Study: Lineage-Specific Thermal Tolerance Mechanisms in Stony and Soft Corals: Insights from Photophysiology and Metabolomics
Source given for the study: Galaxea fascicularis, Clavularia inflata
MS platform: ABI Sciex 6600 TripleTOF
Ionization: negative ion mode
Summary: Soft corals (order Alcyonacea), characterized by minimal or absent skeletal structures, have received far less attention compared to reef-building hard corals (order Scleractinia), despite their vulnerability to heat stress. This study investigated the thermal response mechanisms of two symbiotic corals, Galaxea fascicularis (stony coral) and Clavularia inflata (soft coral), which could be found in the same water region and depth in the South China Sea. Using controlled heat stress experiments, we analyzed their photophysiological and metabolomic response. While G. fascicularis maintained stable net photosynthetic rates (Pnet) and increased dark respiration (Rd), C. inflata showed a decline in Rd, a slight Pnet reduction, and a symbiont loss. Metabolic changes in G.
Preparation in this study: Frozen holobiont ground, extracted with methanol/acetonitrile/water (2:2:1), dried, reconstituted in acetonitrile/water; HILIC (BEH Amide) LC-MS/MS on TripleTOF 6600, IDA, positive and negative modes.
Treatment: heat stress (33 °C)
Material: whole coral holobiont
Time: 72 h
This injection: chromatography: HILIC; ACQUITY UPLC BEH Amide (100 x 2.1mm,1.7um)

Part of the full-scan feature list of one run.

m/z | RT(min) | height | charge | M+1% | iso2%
804.464 | 6.18 | 1.8e6 | - | - | -
799.405 | 6.18 | 1.7e6 | 2 | 75 | -
1035.887 | 6.18 | 1.7e6 | - | - | -
695.895 | 6.18 | 1.7e6 | - | - | -
1018.848 | 6.18 | 1.7e6 | - | - | -
660.454 | 6.18 | 1.7e6 | - | - | -
819.402 | 6.18 | 1.6e6 | - | - | -
770.977 | 6.18 | 1.6e6 | - | - | -
970.925 | 6.18 | 1.6e6 | - | - | -
648.474 | 6.18 | 1.6e6 | - | - | -
452.014 | 6.18 | 1.5e6 | - | - | -
1092.834 | 6.18 | 1.4e6 | - | - | -
1006.866 | 6.18 | 1.4e6 | - | - | -
1063.815 | 6.18 | 1.4e6 | - | - | -
942.406 | 6.18 | 1.4e6 | - | - | -
599.457 | 6.18 | 1.3e6 | - | - | -
1004.411 | 6.18 | 1.3e6 | - | - | -
642.912 | 6.18 | 1.3e6 | - | - | -
946.370 | 6.18 | 1.3e6 | - | - | -
1096.885 | 6.18 | 1.3e6 | - | - | -
987.372 | 6.18 | 1.3e6 | - | - | -
1154.926 | 6.18 | 1.2e6 | - | - | -
852.386 | 6.18 | 1.2e6 | 2 | 94 | -
654.893 | 6.18 | 1.2e6 | - | - | -
589.931 | 6.18 | 1.1e6 | - | - | -
619.020 | 6.18 | 1.1e6 | - | - | -
1067.013 | 6.18 | 1.0e6 | - | - | -
75.663 | 6.18 | 9.9e5 | - | - | -
295.974 | 6.18 | 9.8e5 | - | - | -
928.829 | 6.18 | 8.9e5 | - | - | -
459.980 | 6.18 | 8.8e5 | - | - | -
913.386 | 6.18 | 8.6e5 | - | - | -
760.858 | 6.18 | 8.6e5 | - | - | -
142.017 | 6.18 | 8.4e5 | - | - | -
611.438 | 6.18 | 8.2e5 | - | - | -
717.401 | 6.18 | 7.6e5 | - | - | -
77.444 | 6.18 | 7.6e5 | - | - | -
517.956 | 6.18 | 7.2e5 | - | - | -
790.383 | 6.18 | 7.2e5 | - | - | -
1028.375 | 6.18 | 7.2e5 | - | - | -
374.005 | 6.18 | 7.1e5 | - | - | -
733.940 | 6.19 | 9.2e6 | 1 | 21 | -
774.942 | 6.19 | 8.7e6 | 1 | 26 | -
815.943 | 6.19 | 8.2e6 | 1 | 15 | -
668.977 | 6.19 | 7.7e6 | - | - | -
860.995 | 6.19 | 7.3e6 | 1 | 23 | -
704.919 | 6.19 | 7.2e6 | 1 | 19 | -
802.953 | 6.19 | 7.1e6 | - | - | -
745.920 | 6.19 | 6.7e6 | 1 | 19 | -
709.979 | 6.19 | 6.6e6 | 2 | 43 | -
753.937 | 6.19 | 6.4e6 | 1 | 16 | -
720.950 | 6.19 | 6.4e6 | - | - | -
974.889 | 6.19 | 6.0e6 | 1 | 23 | -
651.937 | 6.19 | 5.7e6 | 1 | 26 | -
741.956 | 6.19 | 5.4e6 | - | - | -
880.906 | 6.19 | 5.3e6 | - | - | -
647.973 | 6.19 | 5.0e6 | - | - | -
750.981 | 6.19 | 4.9e6 | - | - | -
715.039 | 6.19 | 4.8e6 | - | - | -
373.010 | 6.19 | 4.6e6 | - | - | -
933.887 | 6.19 | 4.6e6 | - | - | -
1056.893 | 6.19 | 4.6e6 | 1 | 37 | -
638.948 | 6.19 | 4.5e6 | - | - | -
586.974 | 6.19 | 4.3e6 | - | - | -
912.882 | 6.19 | 4.0e6 | - | - | -
818.900 | 6.19 | 4.0e6 | - | - | -
962.909 | 6.19 | 4.0e6 | - | - | -
618.951 | 6.19 | 3.9e6 | 2 | 37 | -
172.958 | 6.19 | 3.7e6 | - | - | -
851.884 | 6.19 | 3.5e6 | 1 | 32 | -
888.921 | 6.19 | 3.5e6 | - | - | -
1015.889 | 6.19 | 3.4e6 | - | - | -
716.900 | 6.19 | 3.3e6 | - | - | -
775.443 | 6.19 | 3.3e6 | 2 | 70 | -
642.981 | 6.19 | 3.2e6 | - | - | -
103.015 | 6.19 | 3.2e6 | - | - | -
1048.962 | 6.19 | 3.2e6 | 1 | 31 | -
354.016 | 6.19 | 3.2e6 | - | - | -
945.869 | 6.19 | 3.0e6 | - | - | -
610.935 | 6.19 | 3.0e6 | - | - | -
982.905 | 6.19 | 3.0e6 | - | - | -
1072.923 | 6.19 | 2.9e6 | 1 | 45 | -
663.917 | 6.19 | 2.8e6 | - | - | -
823.959 | 6.19 | 2.8e6 | - | - | -
998.851 | 6.19 | 2.6e6 | 1 | 41 | -
828.424 | 6.19 | 2.6e6 | 2 | 50 | -
863.865 | 6.19 | 2.5e6 | - | - | -
436.019 | 6.19 | 2.5e6 | - | - | -
900.903 | 6.19 | 2.5e6 | - | - | -
1138.895 | 6.19 | 2.4e6 | - | - | -
916.847 | 6.19 | 2.3e6 | 1 | 30 | -
1080.854 | 6.19 | 2.3e6 | - | - | -
557.953 | 6.19 | 2.3e6 | - | - | -
556.944 | 6.19 | 2.3e6 | - | - | -
994.887 | 6.19 | 2.3e6 | - | - | -
910.428 | 6.19 | 2.2e6 | - | - | -
742.458 | 6.19 | 2.2e6 | - | - | -
751.483 | 6.19 | 2.2e6 | - | - | -
754.438 | 6.19 | 2.2e6 | 2 | 46 | -
1097.892 | 6.19 | 2.2e6 | - | - | -
1068.874 | 6.19 | 2.0e6 | - | - | -
537.017 | 6.19 | 2.0e6 | - | - | -
951.429 | 6.19 | 1.8e6 | 2 | 141 | -
975.391 | 6.19 | 1.8e6 | 2 | 79 | -
272.013 | 6.19 | 1.7e6 | - | - | -
1044.913 | 6.19 | 1.7e6 | - | - | -
1088.868 | 6.19 | 1.6e6 | - | - | -
565.969 | 6.19 | 1.5e6 | - | - | -
783.460 | 6.19 | 1.5e6 | - | - | -
331.000 | 6.19 | 1.5e6 | - | - | -
832.983 | 6.19 | 1.4e6 | - | - | -
806.987 | 6.19 | 1.4e6 | - | - | -
209.004 | 6.19 | 1.4e6 | - | - | -
766.420 | 6.19 | 1.4e6 | - | - | -
82.112 | 6.19 | 1.3e6 | - | - | -
541.983 | 6.19 | 1.3e6 | - | - | -
737.399 | 6.19 | 1.3e6 | - | - | -
979.949 | 6.19 | 1.3e6 | - | - | -
705.990 | 6.19 | 1.2e6 | - | - | -
1150.876 | 6.19 | 1.1e6 | - | - | -
557.978 | 6.19 | 1.1e6 | - | - | -
977.846 | 6.19 | 1.1e6 | - | - | -
1051.833 | 6.19 | 1.1e6 | - | - | -
1124.814 | 6.19 | 1.1e6 | - | - | -
969.829 | 6.19 | 1.1e6 | - | - | -
607.473 | 6.19 | 1.0e6 | - | - | -
707.874 | 6.19 | 9.9e5 | - | - | -
167.007 | 6.19 | 9.4e5 | - | - | -
70.338 | 6.19 | 8.5e5 | - | - | -
529.038 | 6.19 | 7.6e5 | - | - | -
895.842 | 6.19 | 7.5e5 | - | - | -
830.947 | 6.19 | 7.4e5 | - | - | -
724.916 | 6.20 | 3.9e6 | - | - | -
810.883 | 6.20 | 3.5e6 | - | - | -
693.440 | 6.20 | 2.9e6 | 2 | 53 | -
871.881 | 6.20 | 2.5e6 | - | - | -
713.436 | 6.20 | 2.0e6 | 2 | 48 | -
822.864 | 6.20 | 1.9e6 | - | - | -
478.975 | 6.20 | 1.8e6 | - | - | -
640.458 | 6.20 | 1.8e6 | 2 | 53 | -
967.964 | 6.20 | 1.7e6 | - | - | -
932.878 | 6.20 | 1.6e6 | - | - | -
652.440 | 6.20 | 1.5e6 | 2 | 98 | -
842.861 | 6.20 | 1.5e6 | - | - | -
1010.831 | 6.20 | 1.2e6 | - | - | -
623.986 | 6.20 | 1.2e6 | - | - | -
1016.393 | 6.20 | 1.1e6 | - | - | -
1141.851 | 6.20 | 1.0e6 | - | - | -
936.845 | 6.20 | 9.6e5 | - | - | -
463.013 | 6.20 | 8.4e5 | - | - | -
581.915 | 6.20 | 8.1e5 | - | - | -
311.969 | 6.20 | 6.6e5 | - | - | -
516.952 | 6.22 | 4.5e6 | - | - | -
283.029 | 6.22 | 2.0e6 | - | - | -
451.983 | 6.22 | 1.5e6 | - | - | -
834.844 | 6.22 | 1.2e6 | - | - | -
569.934 | 6.22 | 1.2e6 | - | - | -
270.942 | 6.22 | 9.1e5 | - | - | -
100.986 | 6.22 | 7.4e5 | - | - | -
434.949 | 6.23 | 4.0e6 | - | - | -
552.999 | 6.23 | 1.2e6 | - | - | -
474.941 | 6.23 | 9.3e5 | - | - | -
540.913 | 6.23 | 9.2e5 | - | - | -
162.960 | 6.23 | 7.1e5 | - | - | -
299.006 | 6.25 | 1.1e6 | - | - | -
367.112 | 6.25 | 8.4e5 | - | - | -
156.912 | 6.25 | 6.4e5 | - | - | -
236.114 | 6.26 | 2.3e6 | - | - | -
310.151 | 6.26 | 8.5e5 | - | - | -
159.043 | 6.27 | 5.9e5 | - | - | -
107.044 | 6.27 | 5.1e5 | - | - | -
115.040 | 6.28 | 9.3e5 | - | - | -
171.068 | 6.28 | 5.8e5 | - | - | -
116.929 | 6.31 | 5.1e6 | - | - | -
103.004 | 6.31 | 8.6e5 | - | - | -
242.080 | 6.31 | 6.8e5 | - | - | -
180.030 | 6.34 | 5.9e5 | - | - | -
82.041 | 6.35 | 4.4e6 | - | - | -
168.028 | 6.35 | 2.4e6 | - | - | -
104.035 | 6.35 | 1.2e6 | - | - | -
146.046 | 6.36 | 9.7e6 | 1 | 6 | -
99.020 | 6.36 | 9.4e6 | - | - | -
172.062 | 6.36 | 2.6e6 | - | - | -
128.035 | 6.36 | 1.7e6 | - | - | -
250.031 | 6.36 | 1.5e6 | - | - | -
102.056 | 6.36 | 1.2e6 | - | - | -
267.072 | 6.36 | 9.4e5 | - | - | -
332.034 | 6.36 | 5.8e5 | - | - | -
182.047 | 6.37 | 5.7e5 | - | - | -
414.037 | 6.37 | 5.6e5 | - | - | -
156.057 | 6.39 | 4.8e5 | - | - | -
121.052 | 6.39 | 4.7e5 | - | - | -
280.104 | 6.40 | 9.8e5 | - | - | -
214.049 | 6.41 | 4.0e6 | - | - | -
175.025 | 6.41 | 5.4e5 | - | - | -
144.067 | 6.42 | 7.3e5 | - | - | -
99.009 | 6.42 | 7.0e5 | - | - | -
159.031 | 6.42 | 6.2e5 | - | - | -
125.024 | 6.42 | 4.8e5 | - | - | -
177.041 | 6.44 | 3.8e6 | 1 | 7 | 7
129.019 | 6.44 | 6.3e5 | - | - | -
134.000 | 6.45 | 1.1e6 | - | - | -
195.051 | 6.45 | 8.1e5 | - | - | -
165.041 | 6.45 | 6.6e5 | - | - | -
124.052 | 6.46 | 2.1e6 | - | - | -
121.004 | 6.46 | 6.8e5 | - | - | -
222.062 | 6.46 | 6.8e5 | - | - | -
91.030 | 6.47 | 7.7e6 | - | - | -
161.046 | 6.47 | 4.0e6 | 1 | 9 | -
112.015 | 6.47 | 3.2e6 | - | - | -
103.015 | 6.47 | 1.9e6 | - | - | -
193.035 | 6.47 | 1.6e6 | - | - | -
128.968 | 6.47 | 1.1e6 | - | - | -
239.077 | 6.48 | 8.8e6 | 1 | 9 | -
149.995 | 6.48 | 6.6e6 | 1 | 6 | -
87.020 | 6.48 | 5.0e6 | - | - | -
278.981 | 6.48 | 9.6e5 | - | - | -
717.006 | 6.48 | 8.7e5 | 1 | 32 | 16
106.005 | 6.48 | 6.4e5 | - | - | -
359.120 | 6.48 | 4.8e5 | - | - | -
86.001 | 6.50 | 4.7e5 | - | - | -
273.038 | 6.51 | 3.4e6 | - | - | -
126.970 | 6.51 | 3.1e6 | - | - | -
341.109 | 6.51 | 1.3e6 | - | - | -
401.130 | 6.51 | 8.8e5 | - | - | -
650.979 | 6.54 | 5.2e5 | - | - | -
132.030 | 6.55 | 4.7e5 | - | - | -
82.030 | 6.56 | 2.9e6 | - | - | -
119.036 | 6.56 | 1.1e6 | - | - | -
124.052 | 6.57 | 2.2e6 | - | - | -
99.020 | 6.58 | 9.1e6 | - | - | -
240.871 | 6.59 | 4.7e6 | - | - | -
238.870 | 6.59 | 3.2e6 | - | - | -
234.872 | 6.59 | 2.9e6 | - | - | -
236.870 | 6.59 | 1.9e6 | - | - | -
242.873 | 6.59 | 1.8e6 | - | - | -
503.162 | 6.59 | 1.0e6 | - | - | -
162.893 | 6.59 | 9.4e5 | - | - | -
156.895 | 6.59 | 5.6e5 | - | - | -
237.871 | 6.60 | 3.3e6 | - | - | -
159.894 | 6.60 | 5.7e5 | - | - | -
239.871 | 6.61 | 2.0e6 | - | - | -
613.008 | 6.61 | 7.7e5 | - | - | -
381.009 | 6.61 | 7.5e5 | - | - | -
160.893 | 6.61 | 6.1e5 | - | - | -
116.929 | 6.62 | 9.5e6 | - | - | -
101.024 | 6.62 | 6.5e5 | - | - | -
163.025 | 6.64 | 6.2e6 | 1 | 6 | -
112.015 | 6.64 | 2.9e6 | - | - | -
141.017 | 6.67 | 7.7e6 | - | - | -
192.911 | 6.67 | 1.6e6 | - | - | -
247.500 | 6.67 | 5.3e5 | - | - | -
170.047 | 6.67 | 5.0e5 | - | - | -
272.883 | 6.68 | 2.5e6 | - | - | -
124.052 | 6.68 | 2.0e6 | - | - | -
628.985 | 6.68 | 6.9e5 | - | - | -
183.031 | 6.68 | 5.1e5 | - | - | -
91.030 | 6.69 | 7.2e6 | - | - | -
79.030 | 6.69 | 4.4e6 | - | - | -
107.036 | 6.69 | 1.3e6 | - | - | -
273.883 | 6.69 | 5.2e5 | - | - | -
82.030 | 6.70 | 3.0e6 | - | - | -
365.032 | 6.70 | 1.4e6 | - | - | -
165.019 | 6.70 | 1.0e6 | - | - | -
531.005 | 6.70 | 7.3e5 | - | - | -
749.236 | 6.70 | 7.1e5 | - | - | -
523.021 | 6.70 | 5.1e5 | - | - | -
359.015 | 6.71 | 9.0e5 | 1 | 22 | -
126.031 | 6.71 | 8.0e5 | - | - | -
343.037 | 6.72 | 5.8e5 | - | - | -
236.953 | 6.72 | 4.7e5 | - | - | -
195.906 | 6.75 | 4.3e6 | - | - | -
117.929 | 6.75 | 1.6e6 | - | - | -
196.903 | 6.75 | 1.3e6 | - | - | -
282.948 | 6.75 | 1.1e6 | - | - | -
114.934 | 6.75 | 6.6e5 | - | - | -
506.963 | 6.75 | 4.8e5 | - | - | -
79.030 | 6.76 | 4.4e6 | - | - | -
200.945 | 6.76 | 1.8e6 | - | - | -
260.954 | 6.76 | 1.3e6 | - | - | -
236.990 | 6.76 | 9.0e5 | - | - | -
342.957 | 6.76 | 8.0e5 | - | - | -
276.931 | 6.76 | 7.4e5 | - | - | -
132.057 | 6.77 | 5.6e5 | - | - | -
336.859 | 6.78 | 4.7e6 | - | - | -
97.959 | 6.78 | 4.6e6 | - | - | -
456.811 | 6.78 | 3.6e6 | - | - | -
576.758 | 6.78 | 1.9e6 | - | - | -
450.792 | 6.78 | 1.7e6 | - | - | -
175.937 | 6.78 | 1.7e6 | - | - | -
218.905 | 6.78 | 1.5e6 | - | - | -
118.005 | 6.78 | 1.4e6 | - | - | -
260.839 | 6.78 | 1.4e6 | - | - | -
261.835 | 6.78 | 1.0e6 | - | - | -
336.846 | 6.78 | 1.0e6 | - | - | -
338.854 | 6.78 | 6.4e5 | - | - | -
276.841 | 6.78 | 5.6e5 | - | - | -
120.031 | 6.78 | 4.8e5 | - | - | -
91.030 | 6.79 | 7.9e6 | - | - | -
176.917 | 6.79 | 7.3e6 | - | - | -
236.884 | 6.79 | 5.8e6 | - | - | -
314.864 | 6.79 | 5.6e6 | - | - | -
98.964 | 6.79 | 5.0e6 | - | - | -
96.957 | 6.79 | 4.9e6 | - | - | -
96.956 | 6.79 | 4.6e6 | - | - | -
179.883 | 6.79 | 3.8e6 | - | - | -
434.814 | 6.79 | 3.6e6 | - | - | -
178.951 | 6.79 | 3.3e6 | 1 | 8 | 14
330.842 | 6.79 | 2.7e6 | - | - | -
195.927 | 6.79 | 2.7e6 | - | - | -
118.942 | 6.79 | 2.3e6 | - | - | -
79.957 | 6.79 | 1.9e6 | - | - | -
96.953 | 6.79 | 1.6e6 | - | - | -
254.894 | 6.79 | 1.5e6 | - | - | -
97.964 | 6.79 | 1.1e6 | - | - | -
276.918 | 6.79 | 8.2e5 | - | - | -
178.913 | 6.79 | 7.5e5 | - | - | -
860.609 | 6.79 | 7.4e5 | - | - | -
254.949 | 6.79 | 7.3e5 | - | - | -
734.650 | 6.79 | 6.5e5 | - | - | -
292.895 | 6.79 | 5.9e5 | - | - | -
358.841 | 6.80 | 5.3e6 | - | - | -
96.964 | 6.80 | 4.0e6 | - | - | -
358.828 | 6.80 | 3.8e6 | 1 | 11 | 18
82.030 | 6.80 | 3.2e6 | - | - | -
380.823 | 6.80 | 3.2e6 | - | - | -
96.966 | 6.80 | 1.9e6 | - | - | -
374.806 | 6.80 | 1.7e6 | - | - | -
598.729 | 6.80 | 1.5e6 | - | - | -
494.755 | 6.80 | 9.6e5 | - | - | -
756.634 | 6.80 | 8.6e5 | - | - | -
360.805 | 6.80 | 8.6e5 | - | - | -
614.706 | 6.80 | 7.9e5 | - | - | -
96.968 | 6.80 | 7.5e5 | - | - | -
142.041 | 6.80 | 7.2e5 | - | - | -
876.578 | 6.80 | 6.6e5 | - | - | -
688.672 | 6.80 | 5.0e5 | - | - | -
500.775 | 6.81 | 9.1e6 | - | - | -
79.030 | 6.81 | 4.4e6 | - | - | -
762.646 | 6.81 | 3.6e6 | - | - | -
96.963 | 6.81 | 3.3e6 | - | - | -
740.670 | 6.81 | 2.6e6 | - | - | -
620.716 | 6.81 | 2.3e6 | - | - | -
784.626 | 6.81 | 2.1e6 | 1 | 35 | -
1002.546 | 6.81 | 1.7e6 | - | - | -
781.623 | 6.81 | 1.6e6 | - | - | -
642.698 | 6.81 | 1.5e6 | - | - | -
882.598 | 6.81 | 1.3e6 | - | - | -
912.559 | 6.81 | 1.2e6 | - | - | -
770.631 | 6.81 | 1.1e6 | - | - | -
926.556 | 6.81 | 1.0e6 | - | - | -
636.688 | 6.81 | 1.0e6 | - | - | -
759.639 | 6.81 | 9.9e5 | - | - | -
631.702 | 6.81 | 8.7e5 | - | - | -
763.640 | 6.81 | 8.6e5 | - | - | -
778.619 | 6.81 | 8.3e5 | - | - | -
639.690 | 6.81 | 8.1e5 | - | - | -
915.565 | 6.81 | 7.9e5 | - | - | -
751.653 | 6.81 | 7.7e5 | - | - | -
699.664 | 6.81 | 7.4e5 | - | - | -
664.679 | 6.81 | 6.8e5 | - | - | -
713.660 | 6.81 | 6.6e5 | - | - | -
923.553 | 6.81 | 6.6e5 | - | - | -
96.967 | 6.81 | 6.4e5 | - | - | -
852.584 | 6.81 | 6.2e5 | - | - | -
658.668 | 6.81 | 5.6e5 | - | - | -
643.690 | 6.81 | 5.2e5 | - | - | -
628.700 | 6.81 | 4.9e5 | - | - | -
87.020 | 6.82 | 5.0e6 | - | - | -
82.041 | 6.82 | 4.7e6 | - | - | -
110.036 | 6.82 | 4.6e6 | - | - | -
522.758 | 6.82 | 4.1e6 | - | - | -
112.015 | 6.82 | 3.5e6 | - | - | -
158.925 | 6.82 | 3.3e6 | - | - | -
108.020 | 6.82 | 3.0e6 | - | - | -
320.882 | 6.82 | 2.2e6 | 1 | 18 | 22
205.000 | 6.82 | 1.8e6 | - | - | -
904.574 | 6.82 | 1.8e6 | - | - | -
176.934 | 6.82 | 1.7e6 | - | - | -
893.586 | 6.82 | 1.4e6 | - | - | -
773.637 | 6.82 | 1.4e6 | - | - | -
1024.526 | 6.82 | 1.4e6 | - | - | -
1046.507 | 6.82 | 1.2e6 | - | - | -
792.614 | 6.82 | 1.0e6 | - | - | -
73.041 | 6.82 | 9.4e5 | - | - | -
774.630 | 6.82 | 7.8e5 | - | - | -
78.958 | 6.82 | 7.5e5 | - | - | -
879.589 | 6.82 | 6.6e5 | - | - | -
519.739 | 6.82 | 6.5e5 | - | - | -
661.668 | 6.82 | 6.4e5 | - | - | -
516.740 | 6.82 | 6.2e5 | - | - | -
538.720 | 6.82 | 6.1e5 | - | - | -
800.601 | 6.82 | 6.0e5 | - | - | -
855.590 | 6.82 | 5.9e5 | - | - | -
78.959 | 6.82 | 5.5e5 | - | - | -
198.919 | 6.82 | 4.8e5 | - | - | -
523.742 | 6.82 | 4.8e5 | - | - | -
511.751 | 6.82 | 4.7e5 | - | - | -
106.041 | 6.83 | 6.6e6 | - | - | -
316.869 | 6.83 | 4.5e6 | - | - | -
